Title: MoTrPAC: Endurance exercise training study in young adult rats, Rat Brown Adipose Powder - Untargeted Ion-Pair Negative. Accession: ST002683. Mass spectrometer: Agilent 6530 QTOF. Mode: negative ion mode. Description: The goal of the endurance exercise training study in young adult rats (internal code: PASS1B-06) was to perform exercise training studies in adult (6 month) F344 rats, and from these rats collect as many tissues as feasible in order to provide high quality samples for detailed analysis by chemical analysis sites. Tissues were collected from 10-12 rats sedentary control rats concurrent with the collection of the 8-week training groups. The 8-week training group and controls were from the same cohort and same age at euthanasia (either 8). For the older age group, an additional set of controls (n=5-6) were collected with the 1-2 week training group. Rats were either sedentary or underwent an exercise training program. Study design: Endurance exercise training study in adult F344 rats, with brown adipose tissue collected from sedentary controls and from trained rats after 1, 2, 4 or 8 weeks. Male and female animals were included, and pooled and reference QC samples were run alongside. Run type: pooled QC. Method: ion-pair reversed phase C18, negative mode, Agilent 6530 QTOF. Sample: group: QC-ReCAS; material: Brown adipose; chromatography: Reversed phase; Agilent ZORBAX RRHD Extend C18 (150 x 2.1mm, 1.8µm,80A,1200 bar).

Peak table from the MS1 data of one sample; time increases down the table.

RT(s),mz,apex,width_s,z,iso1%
889,744.320,2.1e3,12,-,-
889,738.278,2.0e3,6,-,-
889,999.253,1.8e3,12,-,-
890,520.269,5.2e3,5,-,-
890,1013.267,4.9e3,10,1,46
890,450.263,4.6e3,4,-,-
890,307.193,4.2e3,7,-,-
890,1098.245,3.5e3,10,1,55
890,659.342,3.2e3,13,-,-
890,852.585,3.0e3,9,-,-
890,531.271,2.9e3,4,-,-
890,337.185,2.2e3,13,-,-
890,592.393,1.9e3,10,-,-
890,388.180,1.8e3,11,-,-
891,670.231,5.4e3,5,-,-
891,556.305,4.9e3,6,-,-
891,412.162,4.5e3,10,-,-
891,637.359,2.8e3,10,1,49
891,1018.401,2.2e3,4,-,-
891,640.279,2.2e3,6,-,-
891,727.643,2.0e3,31,-,-
892,407.188,7.6e3,11,1,24
892,758.336,7.5e3,10,1,44
892,552.332,7.4e3,7,1,28
892,557.384,6.0e3,5,-,-
892,826.471,4.5e3,6,1,65
892,818.501,2.9e3,7,-,-
892,933.429,2.9e3,9,1,46
892,378.157,2.9e3,5,-,-
892,929.291,2.8e3,10,1,55
892,848.454,2.6e3,5,-,-
892,310.164,2.1e3,7,-,-
893,507.273,6.7e3,7,-,-
893,836.254,6.2e3,6,-,-
893,751.276,5.8e3,5,1,53
893,1091.187,2.9e3,4,-,-
893,1183.222,2.8e3,10,-,-
893,415.354,2.3e3,7,-,-
893,1099.451,2.0e3,4,1,69
894,843.314,7.3e3,10,1,50
894,476.279,5.8e3,4,-,-
894,1089.989,4.8e3,12,1,38
894,929.495,4.4e3,5,1,58
894,921.232,4.4e3,5,-,-
894,1014.475,3.4e3,4,1,44
894,570.328,2.8e3,10,-,-
895,1005.006,7.4e3,13,-,-
895,928.292,6.4e3,10,-,-
895,674.362,4.6e3,10,1,48
895,297.244,4.4e3,7,-,-
895,367.217,3.8e3,6,-,-
895,836.052,2.5e3,13,-,-
895,497.141,2.3e3,11,-,-
895,115.920,2.0e3,18,-,-
896,591.392,7.6e3,11,-,-
896,714.298,6.2e3,5,1,36
896,892.519,5.1e3,4,1,62
896,435.211,4.5e3,4,-,-
896,572.316,4.2e3,5,-,-
896,977.496,3.0e3,4,-,-
896,884.255,2.7e3,5,-,-
896,609.255,2.5e3,9,-,-
896,850.470,1.9e3,9,-,-
897,132.924,3.3e3,33,-,-
897,799.276,2.9e3,6,-,-
897,811.515,2.2e3,4,-,-
897,969.234,1.9e3,5,-,-
898,670.235,5.7e3,5,1,33
898,279.233,4.5e3,6,-,-
898,1038.473,4.0e3,6,1,70
898,411.242,3.6e3,4,1,25
898,1123.449,3.3e3,6,1,61
898,1091.650,2.6e3,4,-,-
899,687.326,6.9e3,6,1,37
899,1043.611,5.7e3,4,1,74
899,684.351,5.6e3,5,1,35
899,1115.187,5.4e3,6,1,32
899,755.212,4.7e3,6,-,-
899,840.189,4.2e3,5,-,-
899,357.206,3.4e3,5,-,-
899,854.501,3.4e3,5,1,35
899,360.180,3.1e3,5,-,-
899,1128.589,2.8e3,4,1,70
899,528.303,2.5e3,7,-,-
899,925.166,2.0e3,11,-,-
899,482.348,1.9e3,4,-,-
900,656.269,2.4e3,4,-,-
900,628.286,2.1e3,4,-,-
900,545.304,1.8e3,7,-,-
901,844.516,6.9e3,6,-,-
901,540.332,6.5e3,6,1,42
901,1019.612,3.2e3,6,1,60
902,660.349,7.1e3,7,1,37
902,830.501,4.0e3,6,1,54
902,504.309,3.0e3,6,-,-
902,561.256,2.9e3,8,-,-
902,1062.639,2.3e3,4,-,-
902,1047.485,2.2e3,7,1,44
902,995.610,2.2e3,4,-,-
902,816.486,2.1e3,6,1,51
